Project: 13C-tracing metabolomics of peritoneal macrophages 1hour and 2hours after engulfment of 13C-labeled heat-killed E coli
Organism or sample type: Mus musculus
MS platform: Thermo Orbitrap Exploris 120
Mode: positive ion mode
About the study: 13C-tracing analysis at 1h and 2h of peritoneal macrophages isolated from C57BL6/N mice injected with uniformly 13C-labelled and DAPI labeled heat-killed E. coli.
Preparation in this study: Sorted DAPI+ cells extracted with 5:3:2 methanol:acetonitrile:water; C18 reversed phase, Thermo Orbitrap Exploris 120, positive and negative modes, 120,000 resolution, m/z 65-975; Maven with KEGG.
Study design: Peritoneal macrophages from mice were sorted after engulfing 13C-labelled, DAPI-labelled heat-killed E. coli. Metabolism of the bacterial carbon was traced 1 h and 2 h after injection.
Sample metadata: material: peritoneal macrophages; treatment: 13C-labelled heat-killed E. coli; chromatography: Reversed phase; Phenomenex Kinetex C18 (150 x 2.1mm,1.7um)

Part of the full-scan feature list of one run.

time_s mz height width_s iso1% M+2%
37 115.076 5.7e4 11 - -
37 161.092 5.2e4 1 - -
37 240.925 4.9e4 2 - -
37 381.079 4.0e4 1 - -
38 121.088 1.5e5 1 - -
38 191.103 6.4e4 2 - -
38 179.005 4.9e4 1 - -
38 382.866 4.8e4 2 - -
38 405.947 4.1e4 2 - -
38 347.025 5.6e5 1 8 -
38 369.007 1.3e5 1 - -
38 389.973 1.0e5 2 - -
38 472.040 6.8e4 1 - -
38 210.933 6.5e4 2 - -
38 332.562 5.8e4 1 - -
38 582.061 5.6e4 4 - -
38 493.006 4.7e4 5 - -
38 370.052 7.7e5 1 - -
38 325.043 6.3e5 1 10 -
38 112.051 2.3e5 1 - -
38 346.041 2.1e5 1 - -
38 130.602 9.7e4 1 - -
38 243.026 7.2e4 7 - -
38 362.999 6.8e4 1 - -
38 383.965 5.8e4 4 - -
38 368.023 5.6e4 2 - -
39 324.059 7.3e5 2 11 -
39 252.078 3.9e5 1 - -
39 268.052 3.7e5 1 - -
39 144.102 3.6e5 1 - -
39 367.991 3.3e5 5 10 -
39 134.118 1.9e5 1 - -
39 186.106 1.3e5 1 - -
39 176.128 1.0e5 1 - -
39 238.928 9.5e4 6 - -
39 74.096 5.9e4 11 - -
39 232.129 4.7e4 1 - -
39 247.042 9.6e5 1 7 -
39 386.047 3.6e5 1 - -
39 263.016 2.3e5 1 - -
